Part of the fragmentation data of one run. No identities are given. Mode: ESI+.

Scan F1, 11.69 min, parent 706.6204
        MZ        int
=====================
  133.0872         10
  141.0156          8
  173.1067          9
  185.1458          8
  205.1033          9
  210.1096          8
  217.8554          8
  247.2219          9
  255.2320         40
  256.2352         15
  269.2443          9
  283.2624         12
  285.2757          8
  454.4898         10
  522.6088          9
  523.6160          8
  575.8860          9
  641.5137        100
  642.0832          8
  646.5510          9
  703.5364          9
  704.6978         10

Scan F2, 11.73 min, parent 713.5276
        MZ        int
=====================
  124.0888         14
  130.0984         16
  131.1685         15
  143.0762         17
  146.9997         12
  177.0143         13
  191.1324         13
  235.1183         16
  311.2924         12
  385.3915         14
  454.5037         13
  455.3219         13
  482.5578         13
  522.5947         15
  542.3754         13
  589.4785         20
  645.5417        100
  646.5438         42
  646.6581         13
  647.5590         18
  710.5958         14
  711.5912         20

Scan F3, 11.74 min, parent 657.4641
        MZ        int
=====================
   90.9770         16
  109.1021         16
  124.0843         18
  164.0075         13
  225.1826         14
  229.1884         17
  239.0881         14
  264.2650         16
  295.2375         12
  307.2290         13
  313.2880         14
  316.3828         15
  322.2792         16
  375.0930         13
  425.2213         13
  469.3705         16
  522.6000         18
  589.4831        100
  590.4799         25
  591.5302         14
  624.4839         15
  643.5780         14

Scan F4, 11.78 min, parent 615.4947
        MZ        int
=====================
  111.0855         10
  120.9863          8
  189.1452          8
  239.2326          8
  267.2689          8
  283.2647          8
  289.9673          9
  309.1413          9
  313.2726         14
  314.2734         10
  315.2844          9
  341.2454          8
  341.3071         11
  342.2981         12
  345.2152          8
  411.2661          8
  419.1032         10
  463.2753          8
  482.2086          8
  525.0726          8
  613.5510          9
  615.4942        100

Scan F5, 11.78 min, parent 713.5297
        MZ        int
=====================
   99.0984         20
  120.9841         15
  123.1164         18
  133.0878         18
  166.0964         16
  189.1261         18
  245.0818         15
  284.2986         19
  501.4587         16
  522.5941         23
  523.6069         17
  574.5208         15
  575.5059         33
  590.5036         24
  642.5126         16
  645.5434        100
  646.5422         58
  646.6779         16
  647.5416         23
  710.6106         17
  710.6516         18
  711.4204         30

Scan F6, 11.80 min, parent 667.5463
        MZ        int
=====================
  115.0784          9
  130.1008         10
  168.1755          7
  170.1351          8
  209.1019          8
  219.2625          9
  219.9813          8
  237.0733          8
  261.0712          8
  265.2707          7
  276.0840          9
  283.2639          9
  284.2583          9
  297.2758         16
  298.2991         11
  301.2934          8
  325.2983          7
  337.0944          9
  339.2857         12
  664.4351          8
  665.5241         12
  667.5505        100

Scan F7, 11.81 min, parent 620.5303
        MZ        int
=====================
  127.0804         36
  137.1428         32
  170.1947         65
  171.1244         36
  179.1737         31
  251.1467         32
  260.1631         35
  264.2767         49
  296.3296         35
  307.1596         34
  338.3730         32
  339.2913         40
  341.3022         55
  381.3268         31
  415.9915         34
  510.5603         41
  539.9985         37
  553.2204         31
  553.5057         31
  601.5493         37
  618.5898         86
  620.5341        100

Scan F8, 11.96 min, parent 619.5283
        MZ        int
=====================
  123.1187          9
  133.0879         14
  141.1640          9
  166.0978         14
  247.2027         14
  255.2331        100
  256.2351         20
  269.2537          9
  282.3134         10
  283.2652         22
  291.2180         12
  313.2761         10
  322.2438          9
  353.1494          9
  464.5345          9
  465.2116          8
  492.5460         10
  540.0018         10
  559.5079          8
  615.4767          9
  617.5275         12
  619.5258         32

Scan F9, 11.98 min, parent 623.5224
        MZ        int
=====================
  111.1151          7
  162.0460          6
  177.1655          6
  245.1243          6
  254.2846         11
  256.2423          7
  258.3136          8
  270.1093          6
  282.3178         10
  283.3215          9
  305.2019          6
  328.3641          6
  417.2182          6
  450.5005          6
  464.5266          6
  494.5644          7
  511.5718          7
  523.6037          6
  620.5403          6
  620.5933          6
  621.5468          7
  623.5232        100

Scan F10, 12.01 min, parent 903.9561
        MZ        int
=====================
  137.0963          3
  216.9236          2
  235.1613          3
  280.9572          2
  284.8998          5
  289.3113          3
  302.7201          2
  347.0758          2
  392.7551          2
  441.0822          3
  447.3665          3
  451.6834          2
  452.1933          3
  452.4022          3
  452.4820        100
  452.5450          6
  453.4860         40
  454.4956         14
  455.4959          5
  522.5909          2
  577.0399          3
  589.4587          3

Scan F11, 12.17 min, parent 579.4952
        MZ        int
=====================
  107.9612         10
  130.1009         10
  142.0938          9
  163.1128         11
  186.2181          8
  190.9431          9
  244.2644         10
  250.2561          8
  258.2686          9
  296.2908          8
  313.8814          9
  331.2625          8
  349.2159          9
  373.2440         11
  384.1209          8
  406.0148          8
  520.5728          9
  522.5848         10
  542.4915          9
  558.5305         10
  577.5542         14
  579.4959        100

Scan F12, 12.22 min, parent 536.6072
        MZ        int
=====================
   97.1157         12
  103.0388         15
  112.0743         17
  193.0883         16
  254.2492         13
  262.8885         20
  264.2717         14
  270.3108         20
  271.2759         13
  272.2787         13
  281.2912         16
  282.2770         46
  283.2804         16
  283.3038         17
  300.1002         16
  372.1725         12
  409.0355         12
  491.3740         12
  517.3258         13
  517.5383         16
  518.5516         14
  536.6091        100

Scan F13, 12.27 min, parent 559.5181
        MZ        int
=====================
  117.0938         13
  124.0846         10
  133.0881         13
  148.0164         25
  150.0791         13
  153.1188         11
  175.0393         10
  204.1108         13
  209.1019         13
  211.0873         15
  234.9817         13
  270.3184         13
  281.1375         10
  310.9795         12
  350.3761         10
  388.3363         10
  494.3631         11
  517.4540         11
  518.4531         18
  557.4510         12
  557.5308         10
  559.5179        100

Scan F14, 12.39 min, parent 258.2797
        MZ        int
=====================
   98.0425         14
  109.0750         14
  133.0533         11
  147.0700         23
  148.0721         12
  149.0795          8
  155.0602          8
  159.0699         18
  160.0904          9
  162.0543          8
  170.1063          8
  173.0825         11
  174.0619          8
  175.0632        100
  175.1072         18
  176.0660          8
  184.1039         12
  188.0684         23
  190.1195          7
  198.0949         10
  202.0847          7
  240.1218         10

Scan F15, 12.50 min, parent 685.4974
        MZ        int
=====================
  133.0902          7
  161.0781          8
  242.1625          8
  263.3179          8
  270.3213          8
  273.1557          9
  317.2102         13
  341.3008          8
  346.3355          8
  350.3534         10
  433.0329         11
  553.4963          8
  617.5127        100
  617.5809         18
  618.5114         38
  619.5145         11
  620.5238          8
  622.1818          8
  639.5056         10
  640.5868          8
  642.4092          8
  682.5620          9

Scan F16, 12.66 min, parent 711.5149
        MZ        int
=====================
  124.0955         14
  135.0003         25
  149.1356         18
  198.8626         21
  201.1199         16
  204.1730         14
  215.1437         14
  245.1132         17
  273.1491         17
  289.2302         17
  325.2195         14
  351.2059         17
  403.3077         15
  411.2544         17
  552.0383         14
  632.8576         15
  643.5248        100
  644.5355         32
  644.6735         15
  645.5435         16
  670.4487         17
  709.6431         17

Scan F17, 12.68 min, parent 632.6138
        MZ        int
=====================
   98.9207         15
  124.0876         17
  133.0813         13
  155.0336         13
  157.0847         12
  158.9641         14
  166.0985         32
  179.1076         12
  213.0211         12
  217.0757         15
  221.1400         13
  281.0444         12
  289.2105         12
  303.1671         15
  345.1941         12
  362.3423         12
  379.2944         12
  508.5477         15
  510.5803         16
  630.5465         13
  630.5907         19
  632.6136        100

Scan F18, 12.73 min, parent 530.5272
        MZ        int
=====================
  124.0844         11
  137.0776         14
  158.9608         12
  175.0049         14
  198.8653         12
  209.1535         10
  221.0025         10
  222.1683         13
  237.1436         11
  239.1405         11
  260.1341         11
  376.8314         10
  377.2521         11
  383.6610         10
  412.3635         11
  463.2564         17
  485.4005         10
  488.4813         12
  515.1271         11
  527.3984         11
  528.5386         21
  530.5277        100

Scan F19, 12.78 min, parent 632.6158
        MZ        int
=====================
  123.0931         29
  123.1233         15
  124.0344         13
  124.0867        100
  125.0692         27
  126.0742         12
  133.0881         13
  191.0778         15
  219.1363         14
  226.9464         12
  282.2985         16
  283.1608         14
  287.0609         14
  289.1798         13
  296.3321         16
  311.1863         15
  354.3686         13
  482.5545         14
  530.5339         15
  629.4774         13
  630.5696         14
  632.6114         64

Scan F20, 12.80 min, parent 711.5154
        MZ        int
=====================
  133.0903          7
  170.1716          6
  201.0750          6
  204.1363          8
  310.2718          7
  337.2773          8
  339.2857          9
  358.2564          6
  361.2703          6
  531.5294          6
  573.5124          7
  591.2897          6
  594.5326          7
  641.4631          6
  643.5286        100
  643.6600         11
  644.5298         30
  644.6022         13
  645.5356         29
  645.6940          6
  708.5587          6
  709.6423          7

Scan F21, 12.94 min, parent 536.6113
        MZ        int
=====================
  103.0388          4
  123.0413          5
  206.8941          4
  243.2894          5
  247.1303          5
  254.2746          5
  263.0208          4
  267.1178          5
  270.3094          4
  272.3247          4
  282.2777          4
  283.2771          6
  300.3104          5
  306.1497          5
  464.4822          8
  477.4014          5
  478.5312          5
  499.4573          5
  507.3960          4
  533.8677          5
  534.5460          5
  536.6106        100

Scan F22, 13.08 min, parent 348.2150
        MZ        int
=====================
   94.0147          6
   97.0630          5
  109.1042          6
  142.9527          5
  148.0866         44
  149.0859          5
  149.8745          5
  150.0943          5
  165.1151          5
  187.0979         15
  189.1126          5
  190.0961          5
  191.0972          6
  203.1659          5
  206.1366          9
  207.1207         12
  230.1407        100
  231.1420         42
  232.1369          9
  238.9009          5
  248.1523         15
  290.1639          5

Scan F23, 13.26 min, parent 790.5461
        MZ        int
=====================
  108.0417         15
  128.9629         18
  164.0279         19
  176.9932         19
  184.0725        100
  191.0885         21
  210.8877         16
  288.9090         14
  393.2003         27
  465.0100         15
  524.2488         22
  538.8956         20
  586.2246         15
  590.8926         16
  601.8582         16
  605.5452         15
  646.9767         15
  711.8260         17
  745.4635         15
  750.9851         17
  763.9615         15
  770.7232         15

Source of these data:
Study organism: Pseudomonas aeruginosa group
MS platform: maXis
Study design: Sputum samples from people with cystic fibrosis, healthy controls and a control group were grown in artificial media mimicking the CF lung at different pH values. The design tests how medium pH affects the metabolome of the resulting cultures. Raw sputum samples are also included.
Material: sputum culture in artificial CF medium
Health: cystic fibrosis
Setting: pH 6
Dataset: WinCF pH Experiments
